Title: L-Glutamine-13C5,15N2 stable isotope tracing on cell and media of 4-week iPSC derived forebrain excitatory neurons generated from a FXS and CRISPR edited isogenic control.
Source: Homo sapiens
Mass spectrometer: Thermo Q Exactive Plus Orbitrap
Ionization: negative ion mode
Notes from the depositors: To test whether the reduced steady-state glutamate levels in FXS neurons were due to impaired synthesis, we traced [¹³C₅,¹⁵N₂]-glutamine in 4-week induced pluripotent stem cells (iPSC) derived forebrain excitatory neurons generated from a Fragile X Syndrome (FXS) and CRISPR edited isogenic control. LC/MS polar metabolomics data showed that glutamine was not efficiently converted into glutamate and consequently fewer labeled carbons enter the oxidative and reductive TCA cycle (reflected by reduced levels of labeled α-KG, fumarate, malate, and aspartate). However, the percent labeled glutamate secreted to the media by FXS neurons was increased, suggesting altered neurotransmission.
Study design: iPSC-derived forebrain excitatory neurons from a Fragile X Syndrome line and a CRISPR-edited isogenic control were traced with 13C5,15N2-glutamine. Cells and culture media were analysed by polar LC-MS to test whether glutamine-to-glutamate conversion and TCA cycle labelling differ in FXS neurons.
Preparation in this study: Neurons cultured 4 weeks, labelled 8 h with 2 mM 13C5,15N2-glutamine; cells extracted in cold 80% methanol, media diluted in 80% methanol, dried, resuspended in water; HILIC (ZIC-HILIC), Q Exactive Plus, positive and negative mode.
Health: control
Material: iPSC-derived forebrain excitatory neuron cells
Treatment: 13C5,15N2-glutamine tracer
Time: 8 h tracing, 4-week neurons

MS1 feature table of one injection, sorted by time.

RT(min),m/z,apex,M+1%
6.60,192.087,2.1e5,-
6.60,163.024,9.2e4,-
6.62,466.103,2.6e5,-
6.62,654.296,7.0e4,-
6.62,306.120,5.6e4,-
6.62,553.208,8.8e4,-
6.62,477.126,8.7e4,-
6.62,516.085,8.0e4,19
6.64,119.049,3.1e5,-
6.64,119.072,1.9e5,-
6.64,304.981,1.6e5,-
6.64,456.132,1.2e5,18
6.64,707.230,1.2e5,-
6.64,123.978,1.0e5,-
6.64,219.031,7.4e4,-
6.64,269.116,6.3e4,-
6.64,506.152,6.0e4,-
6.64,107.037,5.9e4,-
6.67,335.100,2.4e5,15
6.67,378.097,2.1e5,18
6.67,140.071,1.4e5,-
6.67,292.141,1.3e5,-
6.67,207.996,1.2e5,-
6.67,207.051,1.1e5,-
6.67,524.071,1.1e5,-
6.67,446.094,9.2e4,-
6.67,226.039,8.7e4,-
6.67,285.974,7.7e4,-
6.67,668.312,6.2e4,-
6.67,561.150,9.9e4,28
6.69,208.993,4.6e5,-
6.69,282.099,3.1e5,13
6.69,286.971,3.0e5,-
6.69,563.229,2.9e5,31
6.69,294.099,2.7e5,22
6.69,472.230,2.4e5,24
6.69,324.109,1.8e5,19
6.69,264.088,1.5e5,-
6.69,389.143,1.1e5,-
6.69,168.033,9.3e4,-
6.69,748.232,8.9e4,-
6.69,767.241,6.5e4,-
6.69,403.172,1.5e5,18
6.69,523.192,7.1e4,-
6.71,119.049,4.3e5,8
6.71,181.063,2.4e5,-
6.71,265.148,2.0e5,17
6.71,596.214,1.7e5,29
6.71,297.153,1.6e5,-
6.71,212.075,1.6e5,-
6.71,262.039,1.4e5,-
6.71,135.011,1.0e5,-
6.71,329.030,1.0e5,-
6.71,336.022,7.9e4,-
6.71,220.028,6.2e4,-
6.71,364.948,5.9e4,-
6.72,602.154,7.7e4,-
6.74,586.180,4.2e5,28
6.74,278.125,1.8e5,-
6.74,522.184,1.5e5,-
6.74,203.051,1.2e5,-
6.74,440.178,1.1e5,-
6.74,109.028,9.1e4,-
6.74,218.022,9.0e4,-
6.74,162.055,7.7e4,-
6.74,380.029,7.2e4,-
6.74,108.021,6.8e4,-
6.74,311.169,3.7e5,22
6.74,361.141,2.6e5,27
6.74,377.136,7.3e4,-
6.76,184.007,1.4e5,-
6.76,180.082,1.2e5,-
6.76,180.144,1.1e5,-
6.76,185.154,1.1e5,-
6.76,107.049,1.0e5,-
6.76,421.079,9.5e4,-
6.76,139.006,8.8e4,-
6.76,164.042,6.6e4,-
6.76,580.163,6.5e4,-
6.77,564.185,1.9e5,41
6.79,170.996,3.8e5,-
6.79,136.050,3.5e5,-
6.79,154.061,2.5e5,-
6.79,134.060,2.0e5,-
6.79,150.055,1.7e5,-
6.79,79.956,1.5e5,-
6.79,336.899,1.4e5,-
6.79,362.018,1.3e5,-
6.79,212.057,1.1e5,-
6.79,235.076,7.4e4,-
6.79,413.999,7.4e4,-
6.79,283.069,6.7e4,-
6.79,233.924,6.6e4,-
6.79,202.108,6.5e4,-
6.79,125.023,5.8e4,-
6.79,456.143,3.1e5,21
6.79,432.010,1.5e5,-
6.79,594.211,1.1e5,-
6.79,227.108,8.8e4,-
6.79,383.113,6.8e4,-
6.81,135.044,4.7e5,-
6.81,405.105,4.1e5,20
6.81,232.925,3.5e5,-
6.81,169.097,2.3e5,-
6.81,194.083,2.2e5,-
6.81,440.148,2.2e5,-
6.81,265.044,1.9e5,-
6.81,133.065,1.2e5,-
6.81,406.903,1.0e5,-
6.81,423.158,9.0e4,15
6.81,659.200,8.4e4,29
6.81,130.081,7.6e4,-
6.81,117.054,6.4e4,-
6.81,228.205,5.8e4,-
6.83,312.110,1.6e5,-
6.83,136.076,6.2e4,-
6.83,322.069,6.1e4,-
6.86,94.003,1.6e5,-
6.86,79.956,1.4e5,-
6.86,123.044,1.0e5,-
6.86,427.086,7.2e4,16
6.88,98.035,1.0e5,-
6.88,125.071,8.5e4,-
6.88,258.921,8.0e4,-
6.89,308.013,1.1e5,5
6.89,360.131,7.1e4,-
6.91,173.082,4.6e5,-
6.91,108.019,4.5e5,-
6.91,146.035,4.5e5,-
6.91,177.077,4.4e5,-
6.91,119.024,4.4e5,-
6.91,214.072,4.2e5,-
6.91,190.072,4.1e5,-
6.91,133.040,4.0e5,-
6.91,137.035,4.0e5,-
6.91,184.062,4.0e5,-
6.91,160.051,3.9e5,-
6.91,138.066,3.9e5,-
6.91,93.008,3.8e5,-
6.91,213.089,3.7e5,-
6.91,210.078,3.7e5,-
6.91,201.078,3.6e5,-
6.91,216.089,3.6e5,-
6.91,108.055,3.6e5,-
6.91,225.089,3.5e5,-
6.91,116.024,3.5e5,-
6.91,135.055,3.4e5,-
6.91,185.083,3.4e5,-
6.91,150.030,3.3e5,-
6.91,134.071,3.3e5,-
6.91,119.060,3.1e5,-
6.91,96.055,3.1e5,-
6.91,114.019,3.1e5,-
6.91,200.094,3.1e5,-
6.91,158.046,3.0e5,-
6.91,183.067,2.9e5,-
6.91,164.046,2.9e5,-
6.91,174.067,2.7e5,-
6.91,152.046,2.7e5,-
6.91,242.041,2.6e5,-
6.91,123.019,2.6e5,-
6.91,161.082,2.5e5,-
6.91,203.093,2.5e5,-
6.91,164.082,2.5e5,-
6.91,212.094,2.4e5,-
6.91,165.077,2.4e5,-
6.91,166.061,2.4e5,-
6.91,139.050,2.4e5,-
6.91,191.093,2.3e5,-
6.91,120.019,2.2e5,-
6.91,228.089,2.2e5,-
6.91,89.013,2.2e5,-
6.91,188.057,2.2e5,-
6.91,156.056,2.1e5,-
6.91,151.050,2.1e5,-
6.91,199.062,2.1e5,-
6.91,138.030,2.1e5,-
6.91,205.073,2.0e5,-
6.91,174.078,2.0e5,-
6.91,158.071,2.0e5,-
6.91,211.073,2.0e5,-
6.91,176.082,1.9e5,-
6.91,169.051,1.9e5,-
6.91,178.061,1.9e5,-
6.91,159.030,1.9e5,-
6.91,239.105,1.9e5,-
6.91,117.020,1.9e5,-
6.91,193.072,1.9e5,-
6.91,142.040,1.9e5,-
6.91,176.046,1.9e5,-
6.91,155.035,1.9e5,-
6.91,158.035,1.8e5,-
6.91,162.078,1.8e5,-
6.91,200.057,1.8e5,-
6.91,135.067,1.8e5,-
6.91,140.046,1.7e5,-
6.91,224.094,1.7e5,-
6.91,243.100,1.6e5,-
6.91,213.078,1.6e5,-
6.91,162.030,1.6e5,-
6.91,151.062,1.6e5,-
6.91,242.105,1.6e5,-
6.91,127.050,1.5e5,-
6.91,172.051,1.5e5,-
6.91,215.093,1.5e5,-
6.91,160.062,1.5e5,-
6.91,177.041,1.5e5,-
6.91,190.062,1.4e5,-
6.91,199.073,1.4e5,-
6.91,203.057,1.4e5,-
6.91,241.084,1.3e5,-
6.91,135.019,1.3e5,-
6.91,240.089,1.3e5,-
6.91,197.083,1.3e5,-
6.91,115.029,1.3e5,-
6.91,223.073,1.3e5,-
6.91,229.084,1.3e5,-
6.91,185.046,1.3e5,-
6.91,95.060,1.3e5,-
6.91,170.046,1.3e5,-
6.91,180.077,1.3e5,-
6.91,176.057,1.2e5,-
6.91,117.045,1.2e5,-
6.91,232.084,1.2e5,-
6.91,255.100,1.2e5,-
6.91,182.047,1.2e5,-
6.91,218.068,1.1e5,-
6.91,143.035,1.1e5,-
6.91,251.105,1.1e5,-
6.91,269.116,1.1e5,-
6.91,226.073,1.1e5,-
6.91,252.100,1.0e5,-
6.91,115.014,1.0e5,-
6.91,97.003,1.0e5,-
6.91,219.088,9.7e4,-
6.91,137.046,9.6e4,-
6.91,141.030,9.6e4,-
6.91,201.089,9.5e4,-
6.91,100.003,9.2e4,-
6.91,119.034,9.1e4,-
6.91,220.046,9.0e4,-
6.91,149.035,8.8e4,-
6.91,137.071,8.8e4,-
6.91,153.066,8.7e4,-
6.91,213.186,8.7e4,-
6.91,108.032,8.6e4,-
6.91,96.044,8.5e4,-
6.91,94.040,8.3e4,-
6.91,266.116,8.3e4,-
6.91,264.101,8.3e4,-
6.91,149.071,8.2e4,-
6.91,155.045,8.2e4,-
6.91,244.084,8.2e4,-
6.91,230.068,7.9e4,-
6.91,257.116,7.9e4,-
6.91,167.057,7.8e4,-
6.91,153.030,7.5e4,-
6.91,110.071,7.4e4,-
6.91,185.118,7.3e4,-
6.91,271.095,7.2e4,-
6.91,93.045,7.1e4,-
6.91,126.030,7.0e4,-
6.91,253.121,6.9e4,-
6.91,260.115,6.7e4,-
6.91,267.100,6.7e4,-
6.91,244.120,6.4e4,-
6.91,246.100,6.3e4,-
6.91,207.088,6.1e4,-
6.91,239.069,6.0e4,-
6.91,226.109,5.9e4,-
6.91,234.100,5.9e4,-
6.91,258.100,5.9e4,-
6.91,249.090,5.6e4,-
6.91,282.111,5.8e4,-
6.93,115.075,4.3e5,-
6.93,222.077,2.5e5,-
6.93,146.045,8.0e4,-
6.93,187.097,7.1e4,-
6.93,259.074,6.8e4,-
6.93,258.015,5.6e4,-
6.95,298.130,2.1e5,-
6.95,160.076,7.5e4,-
6.95,146.081,6.0e4,-
6.95,194.939,5.9e4,-
6.96,341.172,6.3e4,-
6.98,364.102,1.2e5,13
6.98,74.992,1.0e5,-
6.98,80.010,6.7e4,-
6.98,158.126,6.2e4,-
7.00,120.065,1.9e5,-
7.00,159.040,1.0e5,-
7.00,122.967,6.3e4,-
7.03,152.072,2.3e5,-
7.03,225.089,1.8e5,-
7.03,228.089,1.3e5,5
7.03,120.019,1.2e5,-
7.03,222.098,1.2e5,-
7.03,283.030,1.1e5,-
7.03,142.040,1.1e5,-
7.03,230.104,1.0e5,-
7.03,158.035,1.0e5,-
7.03,139.014,1.0e5,-
7.03,159.030,9.4e4,-
7.03,255.100,9.1e4,-
7.03,239.105,9.0e4,-
7.03,232.084,8.0e4,-
7.03,147.055,6.9e4,-
7.03,218.068,6.5e4,-
7.03,219.088,6.4e4,-
7.03,244.084,6.3e4,-
7.03,103.998,6.3e4,-
7.03,149.054,6.0e4,-
7.05,162.959,1.3e5,-
7.05,211.073,9.2e4,-
7.05,206.070,7.6e4,-
7.05,125.023,5.7e4,-
7.05,361.008,1.0e5,8
7.05,236.060,6.3e4,9
7.07,172.097,1.9e5,-
7.07,151.039,7.0e4,-
7.07,236.077,6.7e4,-
7.08,367.106,1.9e5,13
7.10,338.004,2.9e5,11
7.10,344.102,2.9e5,12
7.10,166.034,1.3e5,-
7.10,167.020,9.9e4,-
7.10,227.108,7.4e4,-
7.10,288.053,6.1e4,-
7.10,351.067,2.7e5,16
7.12,163.024,3.4e5,-
7.12,186.020,1.9e5,-
7.12,103.002,1.6e5,-
7.12,204.031,9.6e4,-
7.12,226.013,7.1e4,-
7.12,258.042,6.3e4,-
7.13,258.982,1.0e5,-
7.15,78.918,3.9e5,-
7.15,322.058,1.9e5,-
7.15,260.980,1.1e5,-
7.15,220.007,9.8e4,-
7.15,216.036,7.1e4,-
7.15,254.882,5.9e4,-
7.15,322.083,2.5e5,-
7.17,80.915,4.0e5,-
7.17,221.997,2.4e5,-
7.17,213.089,2.4e5,-
7.17,89.013,1.4e5,-
7.17,338.085,9.3e4,-
7.17,157.011,9.2e4,-
7.17,223.994,8.0e4,-
7.17,213.078,6.8e4,-
7.17,100.003,5.9e4,-
7.17,257.819,7.1e4,-
7.19,323.060,2.4e5,13
7.19,236.938,1.0e5,-
7.19,238.936,9.8e4,-
7.19,353.090,9.6e4,-
7.19,222.999,7.7e4,-
7.19,255.822,5.9e4,-
7.22,135.023,3.2e5,-
7.22,313.024,2.1e5,13
7.22,308.067,1.6e5,-
7.24,194.985,2.0e5,-
7.24,411.106,1.3e5,9
7.24,203.056,1.3e5,-
7.24,271.067,1.2e5,-
7.24,356.993,6.9e4,-
7.24,208.052,6.1e4,-
7.27,529.163,2.5e5,23
7.27,333.996,8.7e4,-
7.27,136.891,7.2e4,-
7.27,334.992,2.9e5,-
7.27,325.095,2.4e5,-
7.27,354.995,6.4e4,-
7.29,209.060,4.2e5,-
7.29,194.996,1.9e5,-
7.29,262.039,1.1e5,-
7.29,170.832,9.6e4,-
7.29,383.027,9.1e4,-
7.29,268.018,7.9e4,-
7.29,369.004,7.7e4,-
7.29,137.046,7.3e4,-
7.29,364.044,7.0e4,-
7.29,72.992,6.0e4,-
7.29,362.046,5.8e4,-
7.29,470.115,6.4e4,-
7.31,269.014,3.0e5,-
7.31,315.985,2.8e5,-
7.31,384.051,2.1e5,-
7.31,424.127,1.5e5,-
7.31,161.025,1.3e5,-
7.31,255.082,1.2e5,-
7.31,362.028,1.0e5,-
7.31,207.052,1.0e5,-
7.31,408.016,9.0e4,-
7.31,386.047,8.8e4,-
7.31,240.003,8.5e4,-
7.31,244.084,8.2e4,-
7.31,82.945,7.3e4,-
7.31,138.874,7.1e4,-
